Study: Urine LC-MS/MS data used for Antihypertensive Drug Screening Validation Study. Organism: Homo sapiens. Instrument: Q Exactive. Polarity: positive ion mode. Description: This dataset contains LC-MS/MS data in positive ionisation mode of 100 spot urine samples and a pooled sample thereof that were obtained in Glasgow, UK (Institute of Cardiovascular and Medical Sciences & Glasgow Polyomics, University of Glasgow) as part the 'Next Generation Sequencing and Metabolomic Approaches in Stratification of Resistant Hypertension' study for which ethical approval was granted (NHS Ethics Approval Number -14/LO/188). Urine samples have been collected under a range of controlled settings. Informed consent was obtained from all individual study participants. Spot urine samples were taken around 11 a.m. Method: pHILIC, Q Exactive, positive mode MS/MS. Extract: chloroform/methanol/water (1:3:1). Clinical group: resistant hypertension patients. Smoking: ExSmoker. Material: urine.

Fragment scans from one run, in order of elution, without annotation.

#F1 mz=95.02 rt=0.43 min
ProductMz: 53.998; 54.034; 68.050
Abund: 100; 81; 4

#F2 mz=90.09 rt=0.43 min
ProductMz: 72.081; 90.091; 70.066; 86.096; 57.057
Abund: 100; 55; 10; 4; 3

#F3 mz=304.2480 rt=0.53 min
ProductMz: 111.116; 69.070; 55.054; 199.169; 53.003; 83.086
Abund: 100; 87; 13; 13; 7; 3

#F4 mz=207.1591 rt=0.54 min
ProductMz: 89.060; 57.070; 133.086; 124.087; 165.113; 101.097; 151.096; 83.060; 55.055; 107.070; 73.064; 148.087; 183.007; 92.864
Abund: 100; 29; 19; 18; 18; 15; 15; 15; 13; 5; 3; 3; 2; 2

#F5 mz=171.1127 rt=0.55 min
ProductMz: 125.108; 171.113; 72.045; 89.071; 108.081; 57.057; 55.054; 84.080; 83.086; 114.091; 126.090
Abund: 100; 74; 24; 13; 10; 10; 8; 7; 2; 2; 2

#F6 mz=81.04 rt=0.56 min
ProductMz: 54.034; 53.998
Abund: 100; 27

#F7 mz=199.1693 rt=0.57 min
ProductMz: 69.070; 111.117; 55.054; 158.155; 53.002; 74.096; 83.086
Abund: 100; 71; 12; 11; 8; 2; 2

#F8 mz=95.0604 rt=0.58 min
ProductMz: 53.998; 54.034; 95.060; 68.050; 55.042
Abund: 100; 68; 39; 9; 3

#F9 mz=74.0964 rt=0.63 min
ProductMz: 74.096; 57.045; 67.676; 56.279
Abund: 100; 39; 2; 2

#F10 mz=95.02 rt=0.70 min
ProductMz: 53.998; 54.034; 68.050; 67.029
Abund: 100; 85; 10; 2

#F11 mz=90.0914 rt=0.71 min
ProductMz: 72.081; 90.091; 70.065; 78.946; 56.050
Abund: 100; 48; 12; 2; 2

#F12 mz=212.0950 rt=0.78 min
ProductMz: 212.096; 58.065; 123.011; 72.081; 90.091; 168.069; 88.076; 59.049; 53.002; 171.111; 141.021; 125.106; 86.096; 166.053; 195.123
Abund: 100; 17; 13; 12; 10; 5; 5; 3; 3; 1; 1; 1; 1; 1; 1

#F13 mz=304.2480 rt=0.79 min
ProductMz: 111.116; 69.070; 199.169; 55.054; 53.002; 83.086
Abund: 100; 69; 13; 11; 6; 3

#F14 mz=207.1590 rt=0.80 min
ProductMz: 89.060; 57.070; 133.086; 165.113; 124.087; 55.054; 101.096; 83.061; 83.085; 151.096; 107.070; 166.098; 148.087; 66.034
Abund: 100; 33; 17; 17; 16; 14; 13; 11; 8; 5; 4; 3; 3; 2

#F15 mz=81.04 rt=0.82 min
ProductMz: 54.034; 53.998; 70.911
Abund: 100; 33; 2

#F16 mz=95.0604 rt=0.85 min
ProductMz: 53.998; 54.034; 95.060; 68.050; 67.029
Abund: 100; 71; 43; 9; 3

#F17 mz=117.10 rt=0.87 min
ProductMz: 74.097; 72.045; 100.076; 117.103
Abund: 100; 50; 50; 14

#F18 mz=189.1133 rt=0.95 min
ProductMz: 107.060; 189.113; 66.034; 148.087; 62.982; 123.965; 64.927; 172.028; 79.960
Abund: 100; 70; 38; 35; 14; 11; 8; 6; 5

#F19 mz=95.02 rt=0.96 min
ProductMz: 53.998; 54.034; 68.050; 67.029
Abund: 100; 84; 4; 3

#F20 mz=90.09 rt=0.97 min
ProductMz: 72.081; 90.091; 70.065; 71.969
Abund: 100; 61; 12; 3

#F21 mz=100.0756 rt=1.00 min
ProductMz: 100.076; 55.054; 83.085; 58.029; 75.925
Abund: 100; 30; 22; 4; 4

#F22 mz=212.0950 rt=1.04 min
ProductMz: 212.096; 58.065; 72.081; 123.011; 90.091; 88.075; 168.068; 59.049; 53.002; 70.065; 141.021; 171.114; 86.096; 89.060
Abund: 100; 18; 11; 11; 7; 4; 3; 2; 2; 2; 1; 1; 1; 1

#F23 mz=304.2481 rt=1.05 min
ProductMz: 111.116; 69.070; 199.168; 55.054; 53.002; 83.085; 71.049
Abund: 100; 69; 13; 11; 5; 3; 2

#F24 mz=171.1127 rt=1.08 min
ProductMz: 125.108; 171.114; 72.045; 89.071; 57.058; 84.080; 108.081; 55.054
Abund: 100; 64; 24; 15; 11; 9; 8; 7

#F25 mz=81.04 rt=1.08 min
ProductMz: 54.034; 53.998
Abund: 100; 26

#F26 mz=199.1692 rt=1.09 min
ProductMz: 69.070; 111.116; 55.055; 158.155; 53.002; 74.096; 83.085; 113.893; 71.049; 57.070
Abund: 100; 66; 15; 10; 9; 4; 3; 2; 2; 2

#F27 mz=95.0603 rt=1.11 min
ProductMz: 53.998; 54.034; 95.060; 68.049; 67.029
Abund: 100; 66; 49; 8; 2

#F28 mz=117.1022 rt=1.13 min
ProductMz: 74.097; 72.045; 100.076; 117.102; 59.049; 114.909
Abund: 100; 60; 37; 31; 6; 5

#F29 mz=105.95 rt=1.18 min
ProductMz: 86.096; 89.060; 103.955; 54.060
Abund: 100; 56; 46; 37

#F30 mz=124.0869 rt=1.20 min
ProductMz: 124.087; 83.060; 110.040; 74.912; 100.925
Abund: 100; 16; 4; 4; 4
